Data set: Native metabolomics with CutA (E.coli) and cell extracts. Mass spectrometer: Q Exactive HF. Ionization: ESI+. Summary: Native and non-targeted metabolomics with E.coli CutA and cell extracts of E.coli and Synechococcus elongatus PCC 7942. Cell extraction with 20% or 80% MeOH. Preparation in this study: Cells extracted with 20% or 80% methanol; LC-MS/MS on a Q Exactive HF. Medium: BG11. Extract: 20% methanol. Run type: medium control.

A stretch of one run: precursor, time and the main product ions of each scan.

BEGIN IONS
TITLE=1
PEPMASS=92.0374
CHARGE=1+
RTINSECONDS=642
52.0189 100
59.9309 13
64.9254 5
65.0266 8
80.9630 4
85.9854 5
89.0026 31
90.0011 6
END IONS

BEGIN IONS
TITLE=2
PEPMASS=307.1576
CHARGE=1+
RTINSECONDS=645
164.9500 3
197.0113 18
198.9911 13
213.0066 31
214.9643 4
214.9860 49
217.0025 3
221.0378 2
225.0425 10
229.0014 100
230.9807 5
231.0169 5
232.9959 25
239.0583 10
241.0376 14
247.0119 33
248.9904 5
255.0529 8
257.0331 20
267.0923 2
268.3198 2
275.0434 4
307.1569 11
END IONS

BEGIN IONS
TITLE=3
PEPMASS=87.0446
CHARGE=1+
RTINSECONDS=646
53.0029 9
55.0549 24
59.0498 37
69.0705 96
87.0446 100
END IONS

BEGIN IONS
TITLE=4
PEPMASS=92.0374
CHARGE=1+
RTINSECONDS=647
52.0189 100
59.9307 17
59.9339 4
65.0265 11
89.0024 33
90.0011 8
END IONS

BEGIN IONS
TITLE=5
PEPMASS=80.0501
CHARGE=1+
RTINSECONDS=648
52.0188 2
53.0029 56
53.9981 10
59.0833 2
80.0500 100
END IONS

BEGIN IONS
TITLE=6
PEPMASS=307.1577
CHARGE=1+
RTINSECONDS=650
81.0703 3
196.9782 2
197.0115 27
198.9908 13
210.9911 3
213.0067 31
214.9857 56
215.0072 4
217.0015 4
225.0435 14
228.9758 5
229.0016 100
230.9802 10
231.0168 5
232.9964 28
239.0587 16
241.0387 17
247.0121 39
248.9917 15
252.0174 2
255.0528 13
257.0325 22
267.0911 2
275.0432 8
283.0847 3
307.1557 12
END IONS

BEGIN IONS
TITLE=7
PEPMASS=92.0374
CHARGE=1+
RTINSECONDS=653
52.0189 100
59.9308 7
60.9699 4
65.0268 6
89.0026 34
END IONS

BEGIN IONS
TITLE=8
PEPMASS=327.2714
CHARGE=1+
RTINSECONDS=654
67.0549 5
77.0059 17
95.0163 100
95.0858 4
113.0267 5
327.2711 15
END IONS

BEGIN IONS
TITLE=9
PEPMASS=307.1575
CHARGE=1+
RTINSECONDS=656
89.8631 2
108.0776 2
154.9280 2
174.1753 2
192.9802 2
197.0115 20
198.9912 15
210.9921 2
213.0064 30
214.9856 54
217.0002 4
225.0431 13
229.0015 100
230.9812 11
231.0170 5
232.9731 3
232.9968 24
239.0223 2
239.0579 14
241.0379 13
247.0120 40
248.9910 13
255.0538 12
257.0325 20
267.0886 3
275.0432 7
283.0827 3
307.1595 12
END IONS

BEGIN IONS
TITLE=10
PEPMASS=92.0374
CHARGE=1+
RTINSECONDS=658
52.0189 100
59.9310 11
65.0268 12
81.0637 4
89.0023 22
END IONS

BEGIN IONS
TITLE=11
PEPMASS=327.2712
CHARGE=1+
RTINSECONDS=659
57.0704 4
69.0704 3
71.0859 2
77.0058 15
95.0163 100
95.0856 4
97.1017 3
109.0316 3
113.0264 5
117.0371 3
118.0321 4
124.9280 3
131.0524 4
141.1859 2
202.9870 2
303.3328 3
327.2710 13
END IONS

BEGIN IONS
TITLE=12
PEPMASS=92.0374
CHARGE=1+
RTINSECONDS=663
52.0189 100
59.9308 7
65.0265 10
89.0021 15
END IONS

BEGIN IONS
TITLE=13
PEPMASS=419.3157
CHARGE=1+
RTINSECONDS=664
57.0706 50
68.9398 5
71.0862 99
74.0971 5
82.0569 5
85.1018 50
87.0374 5
149.0235 100
219.1132 5
293.9633 5
END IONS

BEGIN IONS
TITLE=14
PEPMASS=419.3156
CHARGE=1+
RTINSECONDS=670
57.0706 51
71.0862 95
85.1017 54
149.0235 100
225.1871 7
END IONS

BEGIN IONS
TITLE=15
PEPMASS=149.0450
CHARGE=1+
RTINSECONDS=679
65.0394 55
91.0577 94
121.0283 100
121.0378 38
END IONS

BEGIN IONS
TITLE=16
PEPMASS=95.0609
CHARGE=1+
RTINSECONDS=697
54.0346 11
67.0548 3
68.0500 13
95.0609 100
END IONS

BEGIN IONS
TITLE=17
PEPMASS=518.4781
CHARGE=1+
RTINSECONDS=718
57.0706 12
74.0971 100
105.8815 2
165.8059 2
188.8455 2
237.8480 2
303.3241 5
END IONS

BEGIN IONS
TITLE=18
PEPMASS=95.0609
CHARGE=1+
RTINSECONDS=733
53.9980 2
54.0346 13
67.0549 2
68.0501 14
95.0609 100
END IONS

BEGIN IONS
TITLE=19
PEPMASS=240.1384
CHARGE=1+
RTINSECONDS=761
57.0705 14
93.0579 12
93.1041 6
119.0849 8
139.8251 6
139.8410 6
184.0751 34
212.1421 7
225.1145 8
240.1382 100
END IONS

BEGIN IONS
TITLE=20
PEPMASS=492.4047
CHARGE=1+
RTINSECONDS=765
57.0705 16
74.0971 100
76.0791 5
219.1636 31
230.2449 5
290.0022 6
303.3258 8
END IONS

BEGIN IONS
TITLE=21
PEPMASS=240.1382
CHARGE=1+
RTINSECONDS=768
56.9104 5
57.0706 12
93.0575 8
119.0858 12
177.8299 5
184.0762 21
185.9203 6
197.1202 9
212.1428 7
240.1383 100
END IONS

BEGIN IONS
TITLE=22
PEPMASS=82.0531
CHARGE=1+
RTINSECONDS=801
53.0029 4
53.9981 6
54.0345 46
55.0379 100
66.0673 3
67.0298 33
67.0421 6
82.0531 55
END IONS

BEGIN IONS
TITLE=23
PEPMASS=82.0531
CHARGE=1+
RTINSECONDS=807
53.9982 7
54.0345 48
55.0379 100
67.0297 44
67.0424 7
82.0531 76
END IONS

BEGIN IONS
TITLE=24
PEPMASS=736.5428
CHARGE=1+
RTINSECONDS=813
57.0706 15
74.0970 100
327.0789 2
383.1408 4
439.2044 6
495.2652 10
551.3268 5
607.3901 3
END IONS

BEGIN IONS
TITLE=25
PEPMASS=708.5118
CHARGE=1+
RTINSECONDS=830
57.0705 15
156.9389 4
303.3238 13
327.0797 22
383.1419 36
439.2030 53
486.5214 6
495.2660 100
551.3286 51
607.3926 30
END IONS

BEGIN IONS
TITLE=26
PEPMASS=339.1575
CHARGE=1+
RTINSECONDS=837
142.9387 100
180.0994 5
209.2318 5
219.8027 26
303.3425 5
313.3613 5
339.1565 45
END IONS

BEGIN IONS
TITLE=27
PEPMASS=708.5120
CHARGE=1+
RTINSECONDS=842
57.0707 25
83.0760 5
327.0773 23
377.8650 6
383.1402 39
428.1721 6
439.2032 62
484.2768 6
495.2661 100
551.3295 57
565.8094 6
607.3916 28
END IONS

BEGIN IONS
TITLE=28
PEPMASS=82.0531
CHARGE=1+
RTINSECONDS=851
53.0030 4
53.9982 9
54.0345 52
55.0379 100
67.0297 75
82.0531 85
END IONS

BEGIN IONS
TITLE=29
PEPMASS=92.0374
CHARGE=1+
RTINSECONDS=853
52.0189 100
57.0580 17
END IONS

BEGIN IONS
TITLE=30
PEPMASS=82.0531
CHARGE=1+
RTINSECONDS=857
53.0027 4
53.9917 4
54.0345 53
55.0379 100
67.0297 67
82.0530 81
END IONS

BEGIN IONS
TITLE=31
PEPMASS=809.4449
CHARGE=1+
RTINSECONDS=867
79.0464 3
89.9362 3
90.9771 4
144.8223 3
182.9690 4
198.9630 5
226.9515 6
270.9852 20
271.1650 4
286.9817 4
288.9969 8
301.2125 4
329.0280 30
553.2057 46
583.2517 55
809.4444 100
END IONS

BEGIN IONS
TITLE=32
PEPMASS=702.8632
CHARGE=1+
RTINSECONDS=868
90.9771 68
158.9642 59
226.9515 100
226.9718 1
226.9781 1
294.9384 2
362.9257 7
END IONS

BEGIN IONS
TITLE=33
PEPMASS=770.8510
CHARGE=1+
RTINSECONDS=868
54.0678 1
90.9771 61
138.9503 2
153.1991 2
158.9641 62
204.1783 2
226.9258 3
226.9514 100
294.9394 3
362.9283 10
722.8094 2
END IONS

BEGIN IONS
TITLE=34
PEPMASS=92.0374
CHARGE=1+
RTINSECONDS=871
52.0189 10
55.0423 3
59.9310 38
60.9312 4
61.9285 6
65.0265 1
76.9336 6
77.9414 2
79.9972 3
86.9416 6
89.0025 100
90.0012 21
END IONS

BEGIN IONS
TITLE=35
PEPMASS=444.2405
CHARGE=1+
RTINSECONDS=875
58.0658 75
74.0970 100
124.0866 7
164.0207 5
181.1450 32
358.3819 4
END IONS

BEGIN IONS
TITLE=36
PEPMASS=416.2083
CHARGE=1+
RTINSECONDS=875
58.0659 100
74.0971 51
78.9399 5
124.0869 17
142.9996 4
181.1447 47
END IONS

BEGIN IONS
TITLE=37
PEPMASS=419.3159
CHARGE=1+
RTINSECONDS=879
57.0706 54
71.0862 100
85.1017 47
149.0235 89
167.0338 4
224.0064 7
265.2094 3
415.9217 3
END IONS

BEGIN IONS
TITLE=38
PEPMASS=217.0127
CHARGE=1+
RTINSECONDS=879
58.9986 8
82.0143 8
100.0248 24
114.0402 5
118.0349 13
147.9904 6
155.0701 7
158.9810 11
163.9863 81
181.9968 100
188.9918 15
193.9965 53
212.0076 89
END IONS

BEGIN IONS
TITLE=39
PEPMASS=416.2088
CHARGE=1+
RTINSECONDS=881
58.0659 47
74.0970 100
124.0867 9
181.1449 31
226.1074 9
335.8425 5
END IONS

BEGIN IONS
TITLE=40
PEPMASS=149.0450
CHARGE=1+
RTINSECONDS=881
65.0392 20
73.0476 41
75.0266 27
91.0581 100
93.0374 42
105.9632 26
121.0288 56
121.0374 11
135.9051 8
149.0444 48
END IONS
